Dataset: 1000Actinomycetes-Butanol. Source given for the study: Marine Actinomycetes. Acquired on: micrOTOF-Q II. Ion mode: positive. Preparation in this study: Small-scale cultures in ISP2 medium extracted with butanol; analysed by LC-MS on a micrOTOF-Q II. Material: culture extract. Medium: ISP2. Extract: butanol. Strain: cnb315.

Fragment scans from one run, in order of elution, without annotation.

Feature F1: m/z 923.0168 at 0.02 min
247.932 | 47
319.932 | 64
321.928 | 200
339.939 | 40
341.933 | 56
433.938 | 125
451.952 | 48
453.943 | 125
454.930 | 67
543.956 | 63
545.949 | 117
563.962 | 62
565.958 | 314
566.947 | 52
655.967 | 54
657.964 | 103
675.975 | 65
677.969 | 592
678.970 | 126
789.986 | 835
790.986 | 159
923.008 | 1000

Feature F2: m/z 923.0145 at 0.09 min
247.931 | 68
319.933 | 84
321.928 | 250
339.937 | 49
341.931 | 109
431.947 | 67
433.940 | 153
451.949 | 76
453.945 | 178
454.930 | 69
543.956 | 80
545.952 | 144
563.967 | 89
565.960 | 373
566.950 | 74
657.964 | 102
675.976 | 81
677.971 | 684
678.970 | 111
789.987 | 945
790.986 | 200
923.010 | 1000

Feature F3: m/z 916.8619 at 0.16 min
247.937 | 97
319.940 | 109
321.928 | 313
339.935 | 90
341.929 | 100
431.953 | 98
433.941 | 160
451.953 | 93
453.945 | 289
454.926 | 89
545.954 | 213
563.965 | 111
565.961 | 447
657.957 | 131
675.974 | 110
677.970 | 695
678.965 | 122
769.981 | 81
789.988 | 1000
808.003 | 90

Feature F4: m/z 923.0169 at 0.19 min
319.932 | 99
321.928 | 298
339.938 | 89
341.935 | 92
342.917 | 74
431.946 | 92
433.940 | 156
451.951 | 80
453.945 | 206
454.934 | 107
543.957 | 86
545.951 | 172
563.965 | 78
565.959 | 442
566.953 | 74
657.967 | 122
675.978 | 78
677.973 | 767
678.970 | 135
789.989 | 909
790.987 | 195
923.010 | 1000

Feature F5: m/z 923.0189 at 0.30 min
250.910 | 62
319.933 | 97
321.928 | 256
339.937 | 57
341.933 | 87
431.945 | 68
433.939 | 141
451.950 | 78
453.945 | 194
454.931 | 93
543.956 | 88
545.951 | 135
563.962 | 70
565.958 | 418
566.951 | 91
657.965 | 121
675.974 | 76
677.970 | 873
678.968 | 143
789.985 | 1000
790.987 | 183
923.008 | 915

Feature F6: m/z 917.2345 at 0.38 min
319.932 | 109
321.927 | 202
339.944 | 79
341.933 | 71
431.947 | 116
433.936 | 128
451.955 | 75
453.945 | 212
454.930 | 96
523.946 | 60
543.961 | 86
545.950 | 166
563.964 | 69
565.962 | 336
566.950 | 73
655.971 | 82
657.967 | 107
675.966 | 58
677.971 | 859
678.964 | 66
789.986 | 1000
790.990 | 80

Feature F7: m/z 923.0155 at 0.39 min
247.932 | 68
319.933 | 79
321.928 | 285
341.934 | 102
431.946 | 78
433.939 | 180
451.951 | 74
453.946 | 204
454.933 | 89
543.962 | 76
545.953 | 145
563.962 | 67
565.960 | 418
566.947 | 96
655.969 | 73
657.968 | 123
675.973 | 89
677.972 | 803
678.970 | 185
789.987 | 1000
790.986 | 156
923.010 | 956

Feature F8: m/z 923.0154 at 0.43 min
247.931 | 57
250.911 | 56
319.933 | 67
321.928 | 296
341.933 | 98
431.947 | 71
433.941 | 164
451.950 | 71
453.946 | 185
454.935 | 81
543.959 | 103
545.952 | 134
563.962 | 75
565.959 | 355
566.949 | 91
657.968 | 103
675.977 | 84
677.974 | 720
678.973 | 132
789.987 | 992
790.988 | 185
923.011 | 1000

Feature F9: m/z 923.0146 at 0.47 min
319.931 | 100
321.928 | 269
339.937 | 59
341.931 | 85
342.917 | 55
431.943 | 75
433.940 | 140
451.951 | 59
453.945 | 176
454.932 | 103
543.955 | 85
545.953 | 180
563.967 | 83
565.960 | 390
566.950 | 80
657.967 | 117
675.975 | 91
677.972 | 705
678.974 | 139
789.988 | 1000
790.986 | 175
923.009 | 946

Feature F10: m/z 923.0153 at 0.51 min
250.912 | 63
319.933 | 87
321.929 | 301
339.940 | 64
341.933 | 93
431.945 | 86
433.941 | 170
451.950 | 73
453.946 | 167
454.930 | 100
543.960 | 85
545.949 | 164
563.965 | 76
565.958 | 434
566.953 | 60
657.964 | 150
675.976 | 84
677.972 | 805
678.972 | 122
789.987 | 1000
790.989 | 184
923.010 | 854

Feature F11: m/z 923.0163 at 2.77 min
265.006 | 56
357.054 | 572
358.059 | 105
453.942 | 40
519.106 | 188
545.951 | 37
565.955 | 70
566.945 | 50
603.333 | 73
657.967 | 53
675.993 | 40
677.974 | 174
678.984 | 48
757.338 | 437
758.340 | 170
759.337 | 84
789.989 | 346
790.993 | 51
919.387 | 77
920.395 | 56
921.403 | 52
923.012 | 1000

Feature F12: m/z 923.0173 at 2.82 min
176.989 | 53
265.012 | 46
357.056 | 664
358.054 | 71
519.106 | 245
545.957 | 48
565.963 | 120
566.947 | 59
603.336 | 113
657.958 | 61
677.971 | 241
757.336 | 642
758.341 | 232
759.347 | 87
789.986 | 274
790.995 | 61
919.381 | 93
920.391 | 63
921.377 | 47
923.014 | 1000

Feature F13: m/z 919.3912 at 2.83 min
265.006 | 76
283.022 | 55
357.056 | 1000
358.059 | 108
423.271 | 66
519.106 | 362
520.109 | 88
565.960 | 48
603.329 | 95
604.345 | 54
677.974 | 176
757.337 | 837
758.343 | 413
759.332 | 58
789.992 | 375
919.388 | 118

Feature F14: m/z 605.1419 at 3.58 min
289.936 | 31
434.031 | 28
549.078 | 78
605.141 | 1000

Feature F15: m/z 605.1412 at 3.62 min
172.112 | 81
434.029 | 33
549.079 | 102
605.141 | 1000

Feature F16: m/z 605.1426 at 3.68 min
549.072 | 54
605.139 | 1000

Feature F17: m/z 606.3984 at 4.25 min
603.431 | 56
604.400 | 65
606.396 | 1000

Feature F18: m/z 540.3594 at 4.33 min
496.289 | 180
497.280 | 43
540.358 | 1000

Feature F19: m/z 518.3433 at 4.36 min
515.387 | 223
516.394 | 112
518.344 | 1000

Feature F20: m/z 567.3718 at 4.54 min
277.178 | 1000
278.180 | 132
279.194 | 244
313.183 | 44
327.163 | 633
328.167 | 116
329.175 | 245
567.375 | 146

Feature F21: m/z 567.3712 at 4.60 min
277.177 | 1000
278.181 | 123
279.195 | 73
327.162 | 553
328.165 | 106
329.176 | 64
567.368 | 154

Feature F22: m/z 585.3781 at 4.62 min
311.302 | 47
315.227 | 50
368.356 | 162
582.715 | 52
583.352 | 49
585.380 | 1000

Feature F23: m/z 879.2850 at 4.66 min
172.112 | 70
286.037 | 40
471.107 | 1000
472.108 | 199
473.102 | 469
474.106 | 103

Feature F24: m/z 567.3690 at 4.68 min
226.950 | 41
277.177 | 1000
278.181 | 132
279.189 | 84
327.162 | 470
328.168 | 94
329.176 | 44
564.379 | 41
567.369 | 183

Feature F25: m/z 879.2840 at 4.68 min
172.114 | 85
471.105 | 1000
472.106 | 173
473.102 | 501
474.106 | 102
475.101 | 50

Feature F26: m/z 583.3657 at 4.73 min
277.182 | 13
311.298 | 9
368.357 | 15
369.361 | 8
401.198 | 17
415.176 | 17
416.180 | 9
417.189 | 10
581.356 | 14
583.366 | 1000

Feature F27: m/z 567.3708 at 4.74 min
226.949 | 99
277.179 | 1000
278.182 | 219
279.193 | 174
313.184 | 50
327.162 | 390
328.163 | 85
329.175 | 73
567.373 | 138

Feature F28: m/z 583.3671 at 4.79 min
277.177 | 12
343.153 | 9
368.353 | 9
401.200 | 15
415.175 | 18
417.181 | 6
581.352 | 5
583.367 | 1000

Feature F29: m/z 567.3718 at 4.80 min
226.954 | 47
277.179 | 1000
278.180 | 138
279.190 | 83
313.185 | 75
327.162 | 417
328.164 | 110
329.177 | 50
564.374 | 50
567.372 | 98

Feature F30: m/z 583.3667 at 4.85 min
277.176 | 10
368.356 | 12
401.197 | 11
415.176 | 18
416.177 | 6
581.360 | 9
583.367 | 1000
